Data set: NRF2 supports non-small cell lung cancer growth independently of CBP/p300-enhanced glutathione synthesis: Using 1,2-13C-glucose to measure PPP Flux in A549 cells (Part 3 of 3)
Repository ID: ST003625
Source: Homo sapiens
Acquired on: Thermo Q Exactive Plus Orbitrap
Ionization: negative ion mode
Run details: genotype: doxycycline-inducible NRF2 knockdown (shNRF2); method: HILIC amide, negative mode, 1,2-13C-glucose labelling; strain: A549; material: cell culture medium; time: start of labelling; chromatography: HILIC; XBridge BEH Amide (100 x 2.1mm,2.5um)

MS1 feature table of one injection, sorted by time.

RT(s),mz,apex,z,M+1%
30,187.047,1.0e5,-,-
30,249.002,8.3e4,-,-
31,210.931,4.1e5,-,-
31,313.931,3.7e5,-,-
33,95.951,1.6e5,-,-
33,116.933,1.4e5,-,-
33,116.923,1.2e5,-,-
33,119.016,1.4e6,-,-
33,174.933,9.2e4,-,-
33,286.912,2.1e5,-,-
34,249.100,5.4e5,-,-
34,166.022,1.4e5,-,-
34,195.905,7.9e5,-,-
34,179.037,9.3e5,-,-
34,196.994,3.6e5,-,-
34,354.086,1.2e5,-,-
35,248.848,5.5e5,-,-
35,99.924,1.9e5,-,-
35,237.952,1.3e5,-,-
35,350.861,1.5e5,-,-
36,127.000,9.3e5,1,5
36,208.934,9.1e5,-,-
36,174.954,1.1e5,-,-
36,116.971,9.9e4,-,-
36,460.104,8.9e4,-,-
36,249.099,5.4e5,-,-
36,115.002,2.3e5,-,-
37,248.933,8.0e4,-,-
37,124.000,2.1e5,-,-
37,209.934,1.3e5,-,-
37,168.992,8.7e4,-,-
38,397.109,9.7e4,-,-
38,116.923,1.1e5,-,-
38,116.969,1.4e5,-,-
39,305.082,5.3e5,1,21
39,196.903,2.1e5,-,-
39,116.923,1.3e5,-,-
39,248.963,7.1e5,-,-
39,140.985,4.5e5,-,-
39,99.924,1.7e5,-,-
39,61.019,1.6e5,-,-
39,220.995,8.3e4,-,-
39,248.846,5.5e5,-,-
40,248.952,1.4e5,-,-
40,116.923,1.2e5,-,-
40,292.891,9.7e4,-,-
41,134.894,1.3e6,-,-
41,119.016,1.2e6,-,-
41,118.926,5.0e5,-,-
41,248.956,3.4e5,-,-
41,141.091,1.4e5,-,-
41,127.000,9.8e5,-,-
41,116.933,2.0e5,-,-
41,116.968,1.4e5,-,-
41,292.946,1.3e5,-,-
41,249.100,5.3e5,-,-
41,273.883,2.2e5,-,-
41,129.091,5.7e5,-,-
41,61.988,1.7e5,-,-
41,169.122,1.4e5,-,-
41,62.003,1.2e5,-,-
42,213.055,3.4e5,1,23
42,248.843,4.3e5,-,-
42,211.170,8.7e4,-,-
42,99.924,2.2e5,-,-
42,232.979,2.1e5,-,-
42,116.923,1.1e5,-,-
42,221.030,8.0e4,-,-
43,116.886,1.4e5,-,-
43,248.994,1.4e5,-,-
43,237.952,1.1e5,-,-
43,119.946,2.3e5,-,-
43,248.948,9.3e4,-,-
43,116.933,1.6e5,-,-
43,112.954,1.4e5,-,-
43,310.902,1.2e5,-,-
44,127.000,9.8e5,-,-
44,272.883,9.4e5,-,-
44,95.951,1.5e5,-,-
44,604.851,9.8e4,-,-
44,175.000,8.6e4,-,-
44,266.078,8.1e4,-,-
44,116.968,1.5e5,-,-
44,222.968,1.2e5,-,-
44,179.037,9.0e5,-,-
44,249.100,5.5e5,-,-
45,248.998,9.4e4,-,-
45,61.019,1.7e5,-,-
45,95.979,8.6e4,-,-
45,116.888,1.1e5,-,-
46,129.990,9.1e4,-,-
46,119.016,1.3e6,-,-
46,127.000,8.5e5,1,5
46,196.910,8.9e4,-,-
47,116.932,1.7e5,-,-
47,248.948,1.0e5,-,-
47,249.002,1.0e5,-,-
47,116.934,1.7e5,-,-
47,130.991,6.4e5,-,-
48,248.846,4.6e5,-,-
48,141.923,7.9e4,-,-
48,236.953,7.7e5,-,-
48,173.003,1.7e5,-,-
48,295.085,8.0e4,-,-
49,116.930,2.2e5,-,-
49,473.283,1.7e5,1,37
49,105.959,4.5e5,-,-
49,273.127,3.6e5,2,39
49,99.925,2.5e5,-,-
49,98.948,1.9e5,-,-
49,122.024,1.3e5,-,-
49,62.003,1.0e5,-,-
50,127.000,8.7e5,-,-
50,116.968,1.4e5,-,-
50,116.923,1.2e5,-,-
50,158.938,1.3e6,-,-
50,485.283,8.7e5,1,31
50,249.100,3.7e5,-,-
50,321.211,2.1e5,1,25
50,294.983,8.4e4,-,-
50,309.174,1.6e5,-,-
50,116.933,1.8e5,-,-
51,180.839,8.5e4,-,-
51,279.164,8.9e4,-,-
51,353.200,8.3e4,-,-
51,339.200,7.6e5,1,21
51,248.847,4.9e5,-,-
51,439.113,1.3e5,-,-
51,237.952,1.2e5,-,-
51,248.994,1.1e5,-,-
51,601.533,2.0e5,-,-
51,116.923,9.8e4,-,-
51,291.007,9.0e4,-,-
51,216.853,8.2e4,-,-
52,135.970,1.3e6,-,-
52,297.153,1.3e6,1,18
52,116.923,1.2e5,-,-
52,313.165,1.4e5,-,-
52,96.959,1.1e5,-,-
52,178.842,8.2e4,-,-
52,187.006,4.4e5,-,-
52,99.924,1.9e5,-,-
52,305.216,1.7e5,-,-
52,319.231,1.5e5,-,-
52,62.003,8.9e4,-,-
52,383.051,8.2e4,-,-
53,116.968,1.4e5,-,-
53,60.031,1.4e5,-,-
53,279.127,9.7e4,-,-
53,249.100,5.1e5,-,-
53,250.144,2.6e5,-,-
53,158.975,4.9e5,-,-
53,91.021,3.5e5,-,-
53,321.174,2.7e5,1,24
53,60.019,2.3e5,-,-
53,132.899,1.7e5,-,-
53,291.200,9.2e4,-,-
53,273.017,8.7e4,-,-
53,281.143,8.4e4,-,-
53,100.932,6.7e5,-,-
53,377.282,1.1e5,-,-
54,60.014,1.1e5,-,-
54,529.463,6.5e5,1,38
54,564.345,6.4e5,-,-
54,471.943,2.2e5,-,-
54,137.966,1.4e5,-,-
54,678.297,1.2e5,-,-
54,101.933,8.3e4,-,-
54,681.297,3.7e5,1,40
54,519.406,2.4e5,1,39
54,146.907,2.2e5,-,-
54,257.939,2.2e5,-,-
54,533.421,1.5e5,-,-
54,431.139,1.0e5,-,-
54,413.854,8.9e4,-,-
54,155.873,8.5e4,-,-
55,91.021,1.2e6,-,-
55,192.883,3.5e5,-,-
55,489.395,1.7e5,-,-
55,280.945,1.1e5,-,-
55,248.998,1.0e5,-,-
55,77.258,8.8e4,-,-
55,136.973,8.3e4,-,-
55,248.846,5.2e5,-,-
55,190.883,3.9e5,-,-
55,148.906,1.3e5,-,-
55,447.134,1.2e5,-,-
55,671.268,1.0e5,-,-
55,595.102,9.3e4,-,-
55,516.406,8.6e4,-,-
55,259.936,8.5e4,-,-
55,595.542,2.4e5,1,39
55,479.374,2.2e5,-,-
55,565.348,2.0e5,-,-
55,698.287,1.9e5,1,36
55,623.573,1.8e5,-,-
55,169.833,1.6e5,-,-
55,560.876,1.3e5,-,-
55,225.080,1.3e5,-,-
55,367.358,1.3e5,-,-
55,127.050,1.1e5,-,-
55,202.996,9.4e4,-,-
55,171.831,8.7e4,-,-
55,353.343,8.6e4,-,-
55,225.062,7.5e5,-,-
55,166.040,5.0e5,-,-
55,359.296,4.6e5,1,30
55,376.286,2.4e5,-,-
55,200.999,2.3e5,-,-
55,349.252,1.8e5,-,-
55,213.963,1.8e5,-,-
55,511.277,1.7e5,-,-
55,167.836,1.7e5,-,-
55,144.922,1.5e5,-,-
55,248.952,1.3e5,-,-
55,223.019,1.3e5,-,-
55,423.312,1.1e5,-,-
55,415.853,8.2e4,-,-
55,346.177,8.2e4,-,-
56,167.877,3.6e5,-,-
56,527.236,3.0e5,1,44
56,169.877,2.8e5,-,-
56,354.855,1.6e5,-,-
56,386.819,1.4e5,-,-
56,410.247,1.2e5,-,-
56,390.813,1.2e5,-,-
56,337.311,1.1e5,-,-
56,173.117,1.1e5,-,-
56,467.214,1.1e5,-,-
56,199.849,1.0e5,-,-
56,339.327,7.1e5,1,19
56,149.009,4.1e5,-,-
56,253.075,1.9e5,-,-
56,388.816,1.8e5,-,-
56,352.858,1.7e5,-,-
56,221.154,1.0e5,-,-
56,445.085,9.3e4,-,-
56,327.233,8.1e4,-,-
56,157.122,9.7e5,-,-
56,311.296,9.1e5,1,23
56,388.156,8.4e5,1,29
56,351.185,4.2e5,1,14
56,251.059,1.8e5,-,-
56,234.158,1.5e5,-,-
56,275.165,1.4e5,-,-
56,363.184,1.3e5,-,-
56,513.220,1.3e5,-,-
56,521.083,1.3e5,-,-
56,144.991,1.2e5,-,-
56,309.280,1.0e5,-,-
56,425.306,9.9e4,-,-
56,350.861,9.0e4,-,-
56,269.213,8.6e4,-,-
56,269.131,8.1e4,-,-
56,205.159,1.2e6,1,14
56,325.311,1.5e5,-,-
56,295.264,1.3e5,-,-
56,159.065,1.1e5,-,-
56,473.385,1.1e5,-,-
56,428.874,1.1e5,-,-
56,195.138,1.1e5,-,-
56,249.002,9.3e4,-,-
56,381.029,9.2e4,-,-
56,356.852,8.6e4,-,-
57,242.176,1.0e6,1,16
57,343.170,3.9e5,1,33
57,235.064,2.7e5,-,-
57,116.933,1.9e5,-,-
57,264.161,1.9e5,-,-
57,92.020,1.4e5,-,-
57,169.873,1.2e5,-,-
57,201.113,9.9e4,-,-
57,226.061,8.0e4,-,-
57,315.075,1.2e6,1,17
57,447.064,6.1e5,1,37
57,68.994,5.8e5,-,-
57,381.195,2.7e5,-,-
57,93.000,2.3e5,-,-
57,399.323,1.9e5,-,-
57,421.299,1.8e5,-,-
57,403.289,1.7e5,-,-
57,171.065,1.7e5,-,-
57,326.270,1.6e5,-,-
57,167.019,1.5e5,-,-
57,74.989,1.2e5,-,-
57,209.004,8.4e4,-,-
57,371.066,1.1e6,1,28
57,233.154,6.5e5,-,-
57,417.322,4.0e5,1,34
57,297.280,3.4e5,1,25
57,277.166,2.9e5,-,-
57,369.301,2.4e5,-,-
57,70.816,2.1e5,-,-
57,229.050,1.7e5,-,-
57,127.075,1.6e5,-,-
57,95.980,1.6e5,-,-
57,343.285,1.4e5,-,-
57,266.078,1.3e5,-,-
57,381.241,1.3e5,-,-
57,155.107,1.3e5,-,-
57,366.271,1.3e5,-,-
57,323.172,1.2e5,-,-
57,131.070,8.1e4,-,-
57,119.016,1.3e6,-,-
57,126.904,8.0e5,-,-
57,329.270,4.9e5,1,23
57,539.504,3.3e5,-,-
57,315.254,2.7e5,-,-
57,383.190,2.6e5,-,-
57,261.813,2.4e5,-,-
57,147.011,2.1e5,-,-
57,337.187,2.0e5,-,-
57,259.813,1.9e5,-,-
57,359.048,1.5e5,-,-
57,158.126,1.5e5,-,-
57,484.783,1.4e5,-,-
57,567.535,1.4e5,-,-
57,365.236,1.0e5,-,-
57,431.033,9.4e4,-,-
57,295.155,9.3e4,-,-
57,62.003,8.9e4,-,-
58,488.238,6.7e5,1,29
58,658.517,6.1e5,1,45
58,630.485,5.5e5,1,29
58,249.100,5.5e5,-,-
58,389.077,2.2e5,-,-
58,390.240,1.9e5,-,-
58,389.291,1.9e5,-,-
58,303.233,1.8e5,-,-
58,211.133,1.8e5,-,-
58,225.149,1.7e5,-,-
58,482.783,1.4e5,-,-
58,439.265,1.4e5,-,-
58,187.097,1.4e5,-,-
58,183.138,1.4e5,-,-
58,211.170,1.1e5,-,-
58,507.030,1.1e5,-,-
58,457.229,1.1e5,-,-
58,60.001,1.1e5,-,-
58,588.232,1.1e5,-,-
58,357.014,1.1e5,-,-
58,375.024,1.1e5,-,-
58,137.940,9.8e4,-,-
58,214.051,9.8e4,-,-
58,375.258,9.3e4,-,-
58,305.010,9.3e4,-,-
58,278.148,9.1e4,-,-
58,219.102,1.3e6,1,17
58,299.026,7.1e5,1,25
58,492.181,6.8e5,-,-
58,365.267,6.2e5,-,-
58,186.113,2.8e5,-,-
58,417.251,2.8e5,-,-
58,267.233,2.6e5,-,-
58,249.025,2.5e5,-,-
58,207.139,1.9e5,-,-
58,373.063,1.8e5,-,-
58,327.057,1.8e5,-,-
58,411.235,1.8e5,-,-
58,60.031,1.6e5,-,-
58,97.039,1.6e5,-,-
58,180.839,1.1e5,-,-
58,125.899,1.0e5,-,-
58,95.980,1.0e5,-,-
58,433.012,8.4e4,-,-
58,249.983,7.9e4,-,-
58,224.027,1.3e6,1,10
58,373.045,1.2e6,1,29
58,337.236,6.5e5,1,23
58,299.044,6.2e5,-,-
58,410.222,6.1e5,-,-
58,237.149,5.4e5,-,-
58,301.238,3.9e5,-,-
58,279.233,3.2e5,-,-
58,242.220,2.6e5,-,-
58,63.808,2.2e5,-,-
58,303.013,2.1e5,-,-
58,285.065,1.8e5,-,-
58,412.219,1.6e5,-,-
58,176.843,1.5e5,-,-
58,212.129,1.4e5,-,-
58,235.170,1.3e5,-,-
58,523.331,1.1e5,-,-
58,327.254,9.6e4,-,-
59,298.046,8.0e5,-,-
59,253.217,3.9e5,-,-
59,390.847,2.2e5,-,-
59,61.986,2.1e5,-,-
59,155.070,2.0e5,-,-
59,393.268,1.8e5,-,-
59,511.473,1.4e5,-,-
59,88.969,1.3e5,-,-
59,298.239,1.2e5,-,-
59,353.209,1.0e5,-,-
59,114.933,9.7e5,-,-
59,179.037,9.6e5,-,-
59,315.058,5.8e5,1,22
59,277.145,4.7e5,-,-
59,355.158,3.7e5,-,-
59,154.993,3.4e5,-,-
